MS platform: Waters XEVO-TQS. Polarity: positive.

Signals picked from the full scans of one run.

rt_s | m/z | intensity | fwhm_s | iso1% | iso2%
374 | 342.648 | 4.8e7 | 6 | - | -
374 | 342.840 | 4.2e7 | 6 | - | -
374 | 329.271 | 4.0e7 | 8 | - | -
374 | 328.247 | 3.8e7 | 6 | - | -
374 | 327.926 | 3.4e7 | 6 | - | -
374 | 235.883 | 2.5e7 | 10 | - | -
374 | 235.819 | 2.4e7 | 29 | - | -
376 | 233.898 | 2.4e7 | 49 | - | -
386 | 256.109 | 8.5e7 | 10 | - | -
386 | 97.881 | 8.0e7 | 10 | - | -
386 | 167.266 | 7.7e7 | 12 | - | -
386 | 97.817 | 7.3e7 | 12 | - | -
386 | 97.753 | 7.3e7 | 12 | - | -
386 | 97.945 | 7.2e7 | 12 | - | -
386 | 98.009 | 7.1e7 | 12 | - | -
386 | 98.073 | 7.1e7 | 12 | - | -
386 | 166.370 | 6.9e7 | 12 | - | -
386 | 256.173 | 6.9e7 | 10 | - | -
386 | 255.277 | 6.7e7 | 10 | - | -
386 | 97.689 | 6.5e7 | 12 | - | -
386 | 98.137 | 6.4e7 | 12 | - | -
386 | 97.625 | 6.4e7 | 12 | - | -
386 | 98.201 | 6.0e7 | 10 | - | -
386 | 97.561 | 5.9e7 | 12 | - | -
386 | 126.300 | 5.8e7 | 14 | - | -
386 | 97.497 | 5.5e7 | 12 | - | -
386 | 125.340 | 5.1e7 | 10 | - | -
386 | 214.696 | 5.1e7 | 8 | - | -
386 | 214.824 | 5.1e7 | 8 | - | -
386 | 139.102 | 5.0e7 | 10 | - | -
386 | 138.910 | 5.0e7 | 12 | - | -
386 | 139.038 | 5.0e7 | 10 | - | -
386 | 138.782 | 4.8e7 | 10 | - | -
386 | 214.952 | 4.8e7 | 8 | - | -
386 | 97.433 | 4.7e7 | 12 | - | -
386 | 214.888 | 4.7e7 | 10 | - | -
386 | 138.846 | 4.6e7 | 12 | - | -
386 | 167.330 | 4.6e7 | 12 | - | -
386 | 214.760 | 4.5e7 | 10 | - | -
386 | 138.974 | 4.5e7 | 12 | - | -
386 | 139.166 | 4.4e7 | 10 | - | -
386 | 214.632 | 4.4e7 | 8 | - | -
386 | 138.718 | 4.3e7 | 12 | - | -
386 | 138.654 | 4.3e7 | 12 | - | -
386 | 256.237 | 4.1e7 | 8 | - | -
386 | 215.016 | 4.1e7 | 10 | - | -
386 | 98.265 | 4.1e7 | 10 | - | -
386 | 138.590 | 4.0e7 | 10 | - | -
386 | 138.526 | 4.0e7 | 12 | - | -
386 | 214.568 | 4.0e7 | 8 | - | -
386 | 214.504 | 3.9e7 | 8 | - | -
386 | 215.080 | 3.8e7 | 8 | - | -
386 | 139.230 | 3.4e7 | 8 | - | -
386 | 138.462 | 3.4e7 | 12 | - | -
386 | 215.144 | 3.2e7 | 8 | - | -
386 | 214.440 | 3.1e7 | 10 | - | -
386 | 214.376 | 2.9e7 | 10 | - | -
386 | 214.312 | 2.8e7 | 8 | - | -
386 | 167.394 | 2.6e7 | 10 | - | -
386 | 97.369 | 1.8e7 | 8 | - | -
388 | 267.759 | 2.3e7 | 10 | - | -
388 | 138.398 | 2.2e7 | 12 | - | -
391 | 265.838 | 2.4e7 | 12 | - | -
391 | 139.678 | 1.5e7 | 24 | - | -
391 | 140.126 | 1.5e7 | 27 | - | -
391 | 139.614 | 1.3e7 | 27 | - | -
393 | 446.406 | 8.2e7 | 10 | - | -
393 | 447.558 | 7.6e7 | 10 | - | -
393 | 447.942 | 6.2e7 | 10 | - | -
393 | 448.006 | 6.0e7 | 10 | - | -
393 | 487.883 | 5.7e7 | 10 | - | -
393 | 488.075 | 5.6e7 | 8 | - | -
393 | 487.947 | 5.4e7 | 8 | - | -
393 | 448.070 | 5.3e7 | 10 | - | -
393 | 487.755 | 5.3e7 | 10 | - | -
393 | 488.011 | 5.1e7 | 8 | - | -
393 | 448.134 | 5.0e7 | 8 | - | -
393 | 448.198 | 4.8e7 | 8 | - | -
393 | 448.262 | 4.6e7 | 10 | - | -
393 | 535.569 | 2.0e7 | 8 | - | -
395 | 278.448 | 1.8e7 | 31 | - | -
397 | 147.999 | 4.0e7 | 16 | - | -
399 | 657.761 | 8.7e7 | 8 | - | -
399 | 658.145 | 8.7e7 | 8 | - | -
399 | 657.825 | 8.5e7 | 8 | - | -
399 | 657.889 | 8.2e7 | 8 | - | -
399 | 658.913 | 7.8e7 | 8 | - | -
399 | 363.259 | 7.5e7 | 10 | - | -
399 | 658.977 | 7.4e7 | 8 | - | -
399 | 657.953 | 7.0e7 | 8 | - | -
399 | 658.017 | 6.7e7 | 8 | - | -
399 | 659.041 | 6.6e7 | 8 | - | -
399 | 658.081 | 6.5e7 | 8 | - | -
399 | 363.323 | 6.0e7 | 8 | - | -
399 | 659.105 | 5.7e7 | 8 | - | -
399 | 659.169 | 5.4e7 | 8 | - | -
399 | 147.871 | 4.7e7 | 14 | - | -
399 | 659.233 | 4.5e7 | 8 | - | -
399 | 147.807 | 4.5e7 | 14 | - | -
399 | 363.387 | 4.2e7 | 10 | - | -
399 | 147.935 | 4.2e7 | 14 | - | -
399 | 659.361 | 4.1e7 | 8 | - | -
399 | 147.743 | 4.1e7 | 14 | - | -
399 | 363.643 | 3.9e7 | 8 | - | -
399 | 147.679 | 3.9e7 | 14 | - | -
399 | 147.551 | 3.9e7 | 14 | - | -
399 | 148.063 | 3.8e7 | 14 | - | -
399 | 363.707 | 3.7e7 | 8 | - | -
399 | 147.615 | 3.7e7 | 12 | - | -
399 | 148.127 | 3.5e7 | 18 | - | -
399 | 363.515 | 3.4e7 | 8 | - | -
399 | 363.963 | 3.4e7 | 8 | - | -
399 | 363.579 | 3.4e7 | 8 | - | -
399 | 148.191 | 3.3e7 | 14 | - | -
399 | 659.489 | 3.3e7 | 8 | - | -
399 | 659.425 | 3.3e7 | 10 | - | -
399 | 363.451 | 3.2e7 | 12 | - | -
399 | 147.423 | 3.0e7 | 18 | - | -
399 | 364.027 | 3.0e7 | 8 | - | -
399 | 147.487 | 3.0e7 | 14 | - | -
399 | 659.553 | 2.8e7 | 8 | - | -
399 | 364.091 | 2.6e7 | 8 | - | -
399 | 659.745 | 2.6e7 | 8 | - | -
399 | 364.155 | 2.2e7 | 10 | - | -
399 | 279.152 | 2.0e7 | 33 | - | -
399 | 364.411 | 1.6e7 | 18 | - | -
401 | 654.113 | 8.4e7 | 8 | - | -
401 | 659.297 | 3.6e7 | 8 | - | -
401 | 654.049 | 3.4e7 | 8 | - | -
401 | 278.960 | 2.7e7 | 33 | - | -
401 | 278.640 | 2.5e7 | 33 | - | -
401 | 659.809 | 2.1e7 | 10 | - | -
401 | 700.711 | 1.2e7 | 14 | - | -
403 | 278.704 | 2.5e7 | 33 | - | -
403 | 278.576 | 2.3e7 | 33 | - | -
403 | 423.939 | 1.9e7 | 14 | - | -
403 | 139.934 | 1.6e7 | 27 | - | -
403 | 423.875 | 1.6e7 | 14 | - | -
403 | 139.806 | 1.4e7 | 27 | - | -
405 | 469.321 | 1.3e7 | 12 | - | -
405 | 100.057 | 1.2e7 | 24 | - | -
407 | 461.064 | 5.3e7 | 10 | - | -
407 | 460.744 | 5.0e7 | 12 | - | -
407 | 461.192 | 4.4e7 | 10 | - | -
407 | 279.216 | 2.2e7 | 31 | - | -
407 | 279.344 | 1.2e7 | 12 | - | -
407 | 278.384 | 1.1e7 | 18 | - | -
409 | 460.936 | 5.2e7 | 12 | - | -
409 | 460.808 | 5.0e7 | 10 | - | -
409 | 460.872 | 4.8e7 | 10 | - | -
409 | 461.128 | 4.6e7 | 10 | - | -
409 | 253.485 | 3.0e7 | 16 | - | -
409 | 254.061 | 3.0e7 | 16 | - | -
409 | 279.024 | 2.5e7 | 33 | - | -
409 | 279.088 | 2.5e7 | 33 | - | -
409 | 252.269 | 1.9e7 | 14 | - | -
409 | 253.293 | 1.7e7 | 14 | - | -
411 | 251.437 | 4.4e7 | 20 | - | -
411 | 251.373 | 3.9e7 | 22 | - | -
411 | 253.869 | 3.5e7 | 22 | - | -
411 | 253.613 | 3.5e7 | 16 | - | -
411 | 252.205 | 3.4e7 | 22 | - | -
411 | 253.997 | 3.2e7 | 22 | - | -
411 | 253.933 | 3.0e7 | 22 | - | -
411 | 251.309 | 2.9e7 | 20 | - | -
411 | 253.549 | 2.6e7 | 16 | - | -
411 | 254.189 | 2.0e7 | 14 | - | -
411 | 326.774 | 1.8e7 | 14 | - | -
411 | 326.710 | 1.7e7 | 12 | - | -
411 | 252.333 | 1.4e7 | 14 | - | -
413 | 252.141 | 3.8e7 | 22 | - | -
413 | 267.567 | 3.5e7 | 31 | - | -
413 | 253.677 | 3.5e7 | 22 | - | -
413 | 253.741 | 3.1e7 | 22 | - | -
413 | 253.805 | 3.0e7 | 22 | - | -
413 | 267.503 | 3.0e7 | 14 | - | -
413 | 268.015 | 2.8e7 | 14 | - | -
413 | 364.667 | 2.6e7 | 18 | - | -
413 | 254.125 | 2.6e7 | 16 | - | -
413 | 364.795 | 2.4e7 | 18 | - | -
413 | 364.731 | 2.4e7 | 18 | - | -
413 | 364.923 | 2.4e7 | 18 | - | -
413 | 267.311 | 2.2e7 | 14 | - | -
413 | 253.421 | 2.2e7 | 16 | - | -
413 | 267.247 | 2.2e7 | 14 | - | -
413 | 364.539 | 2.1e7 | 18 | - | -
413 | 327.030 | 1.5e7 | 12 | - | -
413 | 327.094 | 1.4e7 | 12 | - | -
413 | 267.183 | 1.3e7 | 12 | - | -
413 | 326.518 | 1.3e7 | 10 | - | -
413 | 326.390 | 1.2e7 | 8 | - | -
413 | 99.737 | 1.2e7 | 14 | - | -
413 | 423.299 | 1.1e7 | 12 | - | -
415 | 265.774 | 4.1e7 | 22 | - | -
415 | 265.646 | 3.9e7 | 31 | - | -
415 | 265.582 | 3.8e7 | 14 | - | -
415 | 265.838 | 3.7e7 | 31 | - | -
415 | 265.518 | 3.6e7 | 31 | - | -
415 | 265.710 | 3.6e7 | 31 | - | -
415 | 267.695 | 3.6e7 | 14 | - | -
